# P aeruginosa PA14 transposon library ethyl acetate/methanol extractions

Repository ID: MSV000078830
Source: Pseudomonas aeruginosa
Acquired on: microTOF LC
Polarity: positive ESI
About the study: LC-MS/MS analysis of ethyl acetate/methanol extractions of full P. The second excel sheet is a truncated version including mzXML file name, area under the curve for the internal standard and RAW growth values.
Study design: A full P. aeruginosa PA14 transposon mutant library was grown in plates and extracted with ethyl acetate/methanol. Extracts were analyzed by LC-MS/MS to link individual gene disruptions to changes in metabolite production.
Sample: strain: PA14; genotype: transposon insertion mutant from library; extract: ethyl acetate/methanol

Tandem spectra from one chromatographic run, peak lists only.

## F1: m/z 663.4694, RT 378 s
```text
301.219; 10
327.075; 10
371.894; 6
383.145; 22
439.203; 63
440.205; 9
495.265; 100
496.267; 29
497.273; 8
551.330; 65
552.330; 26
607.382; 27
608.397; 16
661.451; 6
```

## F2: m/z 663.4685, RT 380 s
```text
327.083; 8
328.080; 7
383.143; 26
384.152; 14
439.205; 60
440.211; 13
495.267; 100
496.271; 35
551.330; 52
552.334; 30
553.340; 5
607.403; 22
608.385; 17
663.460; 7
```

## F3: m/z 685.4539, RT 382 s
```text
168.010; 100
172.092; 100
191.147; 81
330.208; 56
347.859; 86
354.800; 63
551.349; 49
552.343; 60
579.616; 81
665.514; 44
681.627; 56
```

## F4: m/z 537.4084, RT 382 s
```text
163.146; 72
189.082; 67
195.178; 91
239.243; 67
257.252; 63
258.153; 51
260.174; 77
265.254; 79
279.170; 74
302.217; 58
371.183; 56
436.311; 56
496.297; 100
496.422; 49
```

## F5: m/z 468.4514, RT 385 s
```text
85.065; 12
174.062; 6
268.172; 10
311.299; 27
328.327; 5
356.435; 11
368.356; 100
369.336; 6
466.452; 6
468.445; 43
```

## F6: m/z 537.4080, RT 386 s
```text
93.070; 22
151.146; 26
174.078; 34
177.170; 35
211.082; 28
221.069; 31
258.141; 24
275.200; 23
327.236; 26
370.212; 40
407.251; 28
496.299; 100
500.490; 31
535.403; 33
```

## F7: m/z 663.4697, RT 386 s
```text
251.046; 10
327.092; 5
383.141; 24
384.141; 8
439.201; 75
440.210; 15
495.265; 100
496.270; 33
551.329; 71
552.343; 17
553.344; 9
607.394; 34
608.395; 16
661.478; 6
```

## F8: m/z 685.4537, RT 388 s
```text
164.982; 35
327.236; 100
328.216; 65
440.218; 28
496.283; 41
498.281; 32
527.365; 35
553.383; 32
609.399; 46
658.572; 97
683.362; 43
```

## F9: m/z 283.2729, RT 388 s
```text
69.066; 8
81.068; 9
91.057; 8
105.046; 17
132.050; 7
135.078; 7
146.064; 13
167.143; 11
182.099; 7
188.074; 7
226.100; 100
227.107; 7
264.156; 7
266.118; 8
```

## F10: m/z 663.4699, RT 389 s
```text
307.114; 6
327.078; 7
383.140; 41
384.147; 7
439.204; 59
440.206; 6
495.266; 100
496.267; 34
497.263; 6
551.330; 97
552.332; 27
553.342; 10
607.389; 33
608.388; 17
```

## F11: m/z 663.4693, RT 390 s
```text
327.074; 11
383.143; 41
384.137; 9
389.227; 5
439.204; 47
440.212; 22
442.211; 4
495.264; 78
496.272; 16
551.328; 100
552.330; 22
553.341; 7
607.388; 40
608.401; 9
```

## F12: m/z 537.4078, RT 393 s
```text
174.053; 3
201.171; 4
258.151; 13
259.156; 5
260.160; 3
286.178; 3
495.255; 3
496.306; 3
522.852; 5
537.400; 100
```

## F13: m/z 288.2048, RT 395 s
```text
116.077; 8
147.068; 7
172.074; 9
175.060; 12
184.075; 6
186.064; 7
187.060; 8
188.074; 8
189.081; 5
202.094; 17
241.147; 10
286.185; 38
288.201; 100
```

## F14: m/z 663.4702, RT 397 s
```text
307.111; 8
327.074; 13
383.139; 29
384.149; 13
439.204; 63
440.214; 7
441.219; 8
495.267; 100
496.274; 22
497.270; 9
551.330; 58
552.329; 29
607.390; 31
608.394; 11
```

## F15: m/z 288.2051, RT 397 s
```text
129.071; 24
146.087; 19
159.068; 25
160.083; 18
175.064; 100
176.069; 22
184.083; 19
186.058; 69
187.061; 30
188.083; 17
202.094; 21
210.092; 16
229.112; 14
286.183; 61
```

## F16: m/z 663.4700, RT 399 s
```text
239.246; 5
327.083; 11
383.142; 22
384.143; 11
439.202; 46
440.207; 25
495.263; 100
496.266; 32
497.267; 6
551.327; 82
552.331; 27
553.333; 12
607.390; 23
608.383; 5
```

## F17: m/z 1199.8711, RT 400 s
```text
537.393; 100
538.396; 25
539.396; 5
685.433; 15
686.436; 7
```

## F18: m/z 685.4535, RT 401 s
```text
147.114; 56
355.291; 46
384.137; 56
440.190; 31
496.271; 100
549.476; 39
552.319; 48
610.396; 57
681.877; 44
682.117; 31
682.683; 26
683.831; 30
```

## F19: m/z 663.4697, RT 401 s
```text
327.079; 14
383.139; 31
384.140; 7
385.150; 5
439.202; 48
440.200; 15
441.208; 6
495.264; 100
496.268; 33
551.328; 72
552.327; 18
553.338; 5
607.392; 24
608.389; 9
```

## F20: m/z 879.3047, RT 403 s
```text
116.056; 10
172.118; 28
174.110; 2
208.083; 2
217.109; 19
286.038; 9
471.109; 100
472.108; 23
473.108; 46
474.108; 7
475.097; 3
```

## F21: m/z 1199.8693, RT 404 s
```text
537.398; 100
538.400; 24
539.399; 6
685.440; 14
686.440; 7
```

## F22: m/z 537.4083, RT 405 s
```text
91.003; 44
146.019; 44
222.143; 58
258.153; 51
286.190; 41
298.791; 42
369.223; 100
389.933; 39
447.257; 63
498.398; 41
498.555; 41
504.937; 44
516.229; 44
535.361; 36
```

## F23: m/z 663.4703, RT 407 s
```text
324.166; 9
327.074; 13
383.144; 48
384.146; 9
439.202; 100
440.208; 12
495.266; 93
496.270; 31
497.292; 11
551.327; 91
552.333; 50
553.338; 13
607.394; 41
608.405; 24
```

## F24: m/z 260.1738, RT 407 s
```text
93.058; 15
145.057; 13
146.057; 18
159.085; 15
160.083; 16
161.052; 20
172.091; 12
174.062; 22
175.069; 100
176.069; 16
188.073; 20
247.140; 16
```

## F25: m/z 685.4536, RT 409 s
```text
172.091; 44
283.264; 51
345.176; 80
353.288; 100
354.307; 78
426.328; 76
438.162; 58
439.204; 49
440.206; 56
539.216; 42
553.340; 53
667.323; 42
```

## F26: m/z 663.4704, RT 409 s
```text
253.036; 9
311.304; 6
327.083; 11
383.146; 36
384.155; 13
385.151; 9
439.203; 76
440.214; 10
495.268; 100
496.264; 20
551.331; 67
552.332; 20
607.396; 27
608.403; 20
```

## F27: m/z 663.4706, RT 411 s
```text
327.080; 6
383.143; 31
439.207; 75
440.210; 16
441.210; 4
478.254; 4
495.269; 100
496.273; 24
497.276; 4
500.205; 5
551.331; 69
552.336; 21
607.391; 28
608.387; 11
```

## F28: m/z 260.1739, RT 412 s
```text
144.045; 14
147.068; 77
159.071; 83
162.057; 14
175.069; 100
176.067; 54
183.107; 15
186.078; 26
188.080; 18
189.075; 18
198.091; 15
200.088; 20
202.086; 22
258.152; 14
```

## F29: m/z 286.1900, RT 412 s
```text
146.057; 26
147.070; 37
156.044; 16
173.079; 19
174.053; 38
174.794; 18
175.063; 50
183.073; 17
186.058; 100
188.074; 82
201.075; 15
202.091; 16
212.074; 14
223.989; 17
```

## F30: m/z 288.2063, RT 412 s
```text
128.002; 9
161.044; 11
162.049; 10
172.078; 9
175.063; 36
185.079; 9
186.056; 64
187.050; 16
188.070; 13
189.081; 13
200.070; 16
202.095; 13
203.093; 9
286.181; 100
```

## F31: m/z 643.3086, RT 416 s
```text
215.151; 4
270.193; 6
288.204; 6
311.262; 5
340.224; 5
375.188; 5
381.300; 9
409.201; 8
537.404; 7
551.354; 5
641.615; 5
643.302; 100
```

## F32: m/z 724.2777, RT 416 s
```text
333.036; 7
359.060; 5
399.086; 5
415.117; 6
667.226; 8
683.241; 88
684.249; 24
685.242; 25
685.444; 100
686.237; 7
686.455; 38
712.616; 5
721.373; 5
722.369; 5
```

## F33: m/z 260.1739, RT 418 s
```text
146.061; 5
147.072; 9
159.070; 11
162.059; 12
172.068; 4
175.066; 23
186.102; 6
187.064; 5
188.077; 10
188.147; 4
190.093; 5
200.072; 4
258.186; 8
260.171; 100
```

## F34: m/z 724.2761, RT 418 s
```text
359.049; 7
367.071; 6
381.066; 7
479.041; 6
627.181; 8
667.208; 13
669.222; 13
683.242; 100
684.240; 17
685.238; 44
685.446; 97
686.253; 9
686.453; 28
687.225; 7
```

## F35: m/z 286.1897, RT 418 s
```text
146.066; 10
147.072; 21
159.071; 21
162.059; 9
170.109; 7
174.061; 7
175.067; 57
186.062; 66
188.075; 13
198.088; 7
244.135; 6
284.029; 6
284.210; 11
286.189; 100
```

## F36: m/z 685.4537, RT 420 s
```text
144.873; 11
174.080; 11
175.084; 9
269.029; 10
270.191; 10
294.225; 12
308.275; 12
362.126; 16
415.696; 12
498.241; 9
515.375; 8
643.292; 100
644.306; 28
645.297; 12
```

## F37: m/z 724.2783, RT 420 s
```text
279.117; 6
325.211; 5
359.044; 15
367.049; 6
415.113; 11
433.114; 9
667.203; 8
669.192; 11
683.233; 100
684.238; 26
685.232; 38
685.437; 62
686.222; 14
686.440; 21
```

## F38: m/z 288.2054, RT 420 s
```text
146.062; 17
147.076; 8
159.074; 10
162.057; 21
163.057; 10
172.078; 9
175.067; 75
176.067; 11
184.079; 22
186.061; 38
188.073; 34
198.080; 9
199.080; 8
286.184; 100
```

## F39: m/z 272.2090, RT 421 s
```text
130.066; 10
158.057; 11
159.070; 100
160.073; 17
168.085; 27
172.081; 39
173.081; 13
174.061; 12
175.064; 9
184.076; 72
185.082; 19
233.816; 13
258.152; 10
270.191; 68
```

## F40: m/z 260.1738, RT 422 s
```text
116.056; 7
128.059; 9
130.065; 12
145.049; 8
146.062; 29
147.075; 7
159.071; 8
160.066; 8
172.074; 15
175.066; 100
176.069; 23
186.063; 13
187.052; 9
188.069; 32
```

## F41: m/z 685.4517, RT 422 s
```text
122.093; 53
159.011; 45
173.077; 69
260.166; 89
331.226; 62
386.477; 38
411.713; 75
537.395; 65
619.533; 45
643.307; 53
644.302; 100
645.291; 40
```

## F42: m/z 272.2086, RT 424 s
```text
144.053; 12
146.057; 9
159.069; 48
160.077; 23
162.057; 9
168.085; 15
172.077; 30
173.084; 17
175.067; 17
184.079; 42
185.086; 22
186.091; 13
198.091; 16
270.186; 100
```

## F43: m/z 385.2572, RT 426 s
```text
102.014; 25
104.009; 2
118.977; 6
160.995; 63
161.993; 8
231.097; 2
273.123; 100
274.122; 15
275.120; 9
```

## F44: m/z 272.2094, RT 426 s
```text
130.065; 8
146.064; 7
148.082; 7
158.052; 8
159.067; 78
160.073; 20
168.078; 19
172.076; 34
174.056; 7
184.080; 38
185.082; 20
198.100; 7
212.104; 7
270.188; 100
```

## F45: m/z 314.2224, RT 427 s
```text
116.070; 25
132.043; 31
147.074; 28
158.049; 25
159.072; 48
160.074; 26
162.051; 22
172.091; 21
175.065; 100
177.085; 31
186.093; 37
188.070; 42
202.089; 45
312.199; 81
```

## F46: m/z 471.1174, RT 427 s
```text
82.944; 6
116.056; 23
117.061; 10
172.119; 100
172.948; 6
245.218; 9
246.007; 6
303.213; 7
312.305; 6
328.309; 6
368.364; 12
469.371; 6
```

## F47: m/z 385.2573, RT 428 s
```text
102.014; 25
104.009; 2
118.977; 6
160.996; 72
161.999; 5
162.993; 3
231.099; 4
273.123; 100
274.123; 17
275.121; 6
```

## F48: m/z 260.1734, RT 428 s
```text
102.045; 5
118.062; 5
146.064; 15
147.064; 16
158.070; 7
159.069; 22
160.070; 5
172.080; 9
174.058; 8
175.065; 100
176.069; 25
186.064; 13
188.073; 12
258.160; 14
```

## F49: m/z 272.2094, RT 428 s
```text
131.070; 7
159.069; 82
160.072; 15
168.081; 9
172.078; 31
175.060; 24
184.079; 44
185.079; 26
186.086; 26
187.095; 10
188.070; 8
198.090; 13
199.114; 8
270.186; 100
```

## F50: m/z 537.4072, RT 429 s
```text
223.130; 93
258.171; 57
259.155; 45
286.187; 100
369.204; 48
421.208; 50
475.370; 52
534.385; 36
535.379; 71
535.563; 50
```

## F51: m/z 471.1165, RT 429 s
```text
116.056; 15
128.145; 12
163.096; 7
172.114; 21
173.121; 7
174.110; 6
210.072; 6
247.188; 4
260.161; 4
286.040; 7
368.348; 5
448.534; 6
468.391; 4
469.382; 100
```

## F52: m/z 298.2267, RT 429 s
```text
130.065; 11
158.056; 9
159.069; 100
160.074; 11
172.075; 75
173.078; 13
176.068; 9
184.078; 15
185.086; 40
197.086; 19
198.095; 11
214.092; 9
246.096; 12
296.218; 16
```

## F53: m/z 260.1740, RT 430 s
```text
146.062; 11
147.071; 31
159.069; 38
162.062; 12
163.056; 14
172.079; 17
175.066; 100
176.068; 40
186.091; 29
187.068; 9
188.071; 41
189.080; 10
200.114; 10
258.153; 14
```

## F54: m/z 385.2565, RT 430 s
```text
102.013; 34
118.974; 8
126.040; 15
160.996; 45
162.987; 6
231.098; 8
273.121; 100
274.119; 16
275.117; 5
316.202; 6
360.282; 9
365.320; 4
382.273; 18
383.285; 4
```

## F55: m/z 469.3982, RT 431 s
```text
102.090; 15
116.049; 15
172.117; 100
173.116; 18
266.014; 19
286.037; 18
299.197; 15
302.248; 23
365.284; 15
368.348; 20
369.353; 16
452.431; 15
466.270; 15
467.355; 17
```

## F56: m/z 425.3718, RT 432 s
```text
312.258; 10
393.271; 8
407.277; 16
423.322; 100
```

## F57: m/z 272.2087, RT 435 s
```text
158.083; 9
159.072; 86
160.084; 9
172.078; 24
173.096; 11
175.065; 23
182.091; 8
184.080; 88
185.083; 59
186.093; 34
187.079; 11
203.093; 8
228.110; 8
270.187; 100
```

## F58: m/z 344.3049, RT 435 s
```text
145.849; 17
162.057; 17
171.089; 14
172.099; 20
174.089; 20
188.066; 13
190.134; 16
258.193; 18
314.244; 29
328.269; 100
329.277; 57
330.277; 24
341.301; 24
342.321; 13
```

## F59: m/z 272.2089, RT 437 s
```text
95.048; 10
130.037; 9
158.057; 9
159.069; 54
168.085; 16
172.077; 48
173.082; 19
175.068; 14
184.077; 72
185.086; 29
188.049; 10
199.098; 10
270.185; 100
270.316; 9
```

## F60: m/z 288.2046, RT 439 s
```text
146.060; 18
147.067; 44
159.069; 43
170.098; 11
174.064; 13
175.065; 100
176.065; 12
186.057; 50
187.061; 18
188.078; 9
189.085; 9
201.077; 11
202.085; 25
286.182; 100
```

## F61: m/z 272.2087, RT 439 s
```text
143.067; 13
145.056; 8
147.059; 12
159.069; 100
160.070; 15
172.080; 28
173.085; 13
184.077; 85
185.080; 39
186.095; 10
198.093; 15
204.056; 8
216.102; 11
270.185; 90
```

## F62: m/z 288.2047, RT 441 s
```text
146.059; 11
158.056; 12
159.068; 15
162.057; 12
172.076; 9
175.065; 46
176.071; 16
186.056; 48
188.074; 19
197.186; 10
198.089; 11
199.102; 9
202.085; 12
286.184; 100
```

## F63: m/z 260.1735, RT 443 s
```text
146.056; 6
147.070; 31
158.066; 6
159.072; 16
162.061; 8
175.065; 100
176.068; 23
188.075; 19
189.082; 11
191.086; 5
197.071; 6
201.082; 5
214.113; 7
258.147; 7
```

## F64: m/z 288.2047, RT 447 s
```text
146.063; 13
159.078; 10
175.063; 24
176.074; 10
184.079; 11
186.059; 62
186.166; 11
187.063; 16
188.076; 17
190.101; 11
201.083; 14
256.171; 12
267.058; 12
286.183; 100
```

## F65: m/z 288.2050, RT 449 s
```text
132.095; 8
158.062; 6
159.078; 8
172.074; 14
174.062; 6
175.064; 66
176.068; 7
186.058; 36
187.059; 7
188.074; 18
201.074; 7
228.093; 7
286.188; 94
288.202; 100
```

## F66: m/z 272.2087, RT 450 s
```text
130.067; 9
132.051; 10
159.070; 92
160.076; 25
167.071; 11
168.091; 11
172.078; 12
174.097; 10
184.079; 35
185.085; 22
188.076; 8
200.099; 8
228.102; 9
270.188; 100
```

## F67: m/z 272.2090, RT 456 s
```text
145.058; 4
159.074; 10
160.079; 5
168.085; 5
172.080; 16
173.086; 9
175.068; 11
184.080; 19
185.090; 9
186.092; 6
188.076; 6
198.092; 7
270.191; 44
272.208; 100
```

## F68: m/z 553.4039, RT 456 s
```text
142.079; 6
263.207; 11
273.175; 8
289.207; 5
312.183; 6
313.188; 100
314.186; 18
484.425; 4
522.448; 6
551.365; 8
```

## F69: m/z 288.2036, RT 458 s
```text
145.050; 9
146.060; 16
147.070; 12
158.063; 7
159.075; 16
163.057; 8
175.065; 57
183.068; 8
184.076; 12
186.059; 60
188.071; 29
189.083; 13
200.113; 7
286.180; 100
```

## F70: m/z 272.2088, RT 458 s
```text
156.085; 12
159.071; 89
160.079; 43
168.088; 7
169.086; 22
172.071; 45
183.074; 14
184.078; 80
185.093; 23
186.093; 19
218.190; 10
270.184; 100
```

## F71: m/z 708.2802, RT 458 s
```text
299.026; 10
317.047; 11
333.053; 7
383.089; 7
399.076; 10
415.097; 8
417.124; 8
433.112; 12
651.217; 11
653.206; 12
667.242; 100
668.245; 25
669.235; 39
670.234; 12
```

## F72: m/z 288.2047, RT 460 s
```text
146.057; 19
147.072; 9
159.072; 16
172.083; 9
175.063; 89
176.072; 19
184.084; 9
185.106; 10
186.056; 38
188.070; 20
198.092; 11
200.117; 14
201.073; 10
286.180; 100
```

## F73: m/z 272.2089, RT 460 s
```text
123.117; 11
145.065; 11
157.105; 14
159.071; 45
160.077; 36
172.079; 21
183.074; 11
184.078; 60
185.084; 37
186.100; 11
196.088; 13
199.116; 10
270.184; 100
```

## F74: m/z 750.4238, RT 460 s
```text
189.169; 4
253.068; 4
376.359; 5
411.134; 4
489.177; 4
653.320; 4
667.232; 4
669.253; 4
693.344; 12
695.352; 3
709.384; 100
710.384; 25
711.380; 30
712.388; 10
```

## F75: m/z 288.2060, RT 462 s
```text
147.068; 20
154.076; 15
157.049; 16
159.070; 67
162.053; 18
174.054; 21
175.067; 80
177.077; 16
182.066; 18
186.057; 100
200.071; 16
243.158; 15
270.191; 20
286.183; 79
```

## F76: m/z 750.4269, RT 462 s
```text
219.094; 4
261.131; 5
299.078; 5
382.230; 7
454.226; 5
490.178; 5
523.219; 8
653.309; 6
693.337; 7
694.362; 6
709.382; 100
710.390; 29
711.376; 46
712.390; 26
```

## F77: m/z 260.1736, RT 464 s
```text
133.085; 21
146.059; 38
147.069; 35
159.069; 61
162.062; 23
173.079; 28
174.058; 18
175.066; 100
176.075; 18
185.088; 22
186.055; 36
188.072; 43
230.088; 26
258.153; 26
```

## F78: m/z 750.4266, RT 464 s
```text
149.022; 6
251.094; 5
252.064; 3
270.190; 5
385.014; 6
632.438; 6
681.893; 7
693.368; 8
694.352; 8
709.382; 100
710.384; 36
711.382; 30
712.384; 14
714.209; 5
```

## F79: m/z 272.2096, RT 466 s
```text
145.049; 13
146.065; 21
159.069; 59
169.083; 9
172.075; 40
173.082; 19
184.078; 39
185.082; 42
186.093; 21
188.110; 9
199.098; 10
201.081; 9
212.102; 16
270.189; 100
```

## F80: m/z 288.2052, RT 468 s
```text
146.057; 56
172.074; 21
175.064; 100
176.069; 36
184.075; 24
186.060; 47
187.062; 19
188.073; 18
198.091; 28
200.070; 44
242.114; 26
243.157; 19
270.190; 20
286.181; 85
```

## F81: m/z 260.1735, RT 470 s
```text
146.062; 21
147.061; 8
159.070; 19
160.075; 15
172.078; 6
175.065; 21
176.069; 9
186.063; 11
188.072; 18
202.076; 6
206.147; 6
215.129; 5
258.152; 7
260.170; 100
```

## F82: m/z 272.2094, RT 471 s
```text
158.065; 11
159.066; 44
160.075; 13
168.084; 9
170.065; 8
172.077; 33
175.059; 7
184.079; 28
185.079; 12
186.101; 19
198.082; 13
199.088; 9
259.177; 13
270.186; 100
```

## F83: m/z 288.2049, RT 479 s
```text
119.069; 19
131.048; 26
159.071; 44
162.052; 44
174.069; 17
175.064; 100
184.076; 58
186.056; 63
187.062; 19
188.065; 40
219.083; 42
242.153; 23
285.046; 16
286.178; 80
```

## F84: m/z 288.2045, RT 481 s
```text
146.063; 72
147.071; 34
172.078; 55
175.070; 79
176.059; 27
184.076; 47
185.078; 22
186.056; 78
198.097; 62
201.075; 22
203.100; 25
214.082; 25
263.793; 26
286.183; 100
```

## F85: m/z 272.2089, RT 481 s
```text
130.068; 17
158.089; 16
159.067; 72
168.083; 17
170.105; 12
172.076; 32
173.078; 13
184.077; 73
185.083; 30
186.094; 18
200.105; 18
270.183; 100
270.303; 20
```

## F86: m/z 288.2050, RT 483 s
```text
146.060; 26
147.059; 15
159.065; 30
160.074; 16
175.064; 75
186.059; 71
188.066; 60
189.071; 13
200.077; 33
201.079; 15
202.089; 13
216.102; 17
240.133; 21
286.179; 100
```

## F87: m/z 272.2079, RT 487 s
```text
159.066; 53
160.069; 19
172.076; 49
184.076; 100
184.982; 10
185.080; 33
186.089; 17
216.110; 12
270.188; 51
```

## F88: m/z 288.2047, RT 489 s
```text
133.047; 15
146.059; 16
159.073; 12
160.065; 13
175.061; 20
176.067; 33
186.052; 31
187.069; 12
188.069; 20
198.089; 12
201.079; 15
203.091; 12
214.082; 12
286.177; 100
```

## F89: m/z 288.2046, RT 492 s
```text
117.053; 12
147.072; 24
159.077; 43
171.063; 9
175.071; 23
176.068; 11
183.097; 11
185.082; 24
186.062; 82
187.057; 13
188.071; 21
200.077; 16
202.093; 13
286.180; 100
```

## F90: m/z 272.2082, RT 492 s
```text
159.069; 31
160.075; 5
168.083; 7
172.076; 19
175.061; 14
184.078; 20
185.087; 21
186.090; 14
198.090; 10
200.114; 5
270.188; 59
272.206; 100
```

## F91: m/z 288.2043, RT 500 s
```text
121.910; 14
145.088; 16
146.057; 15
147.068; 36
159.068; 59
172.074; 15
173.085; 28
174.064; 15
175.062; 100
186.050; 37
187.071; 19
188.075; 75
200.074; 25
286.180; 84
```
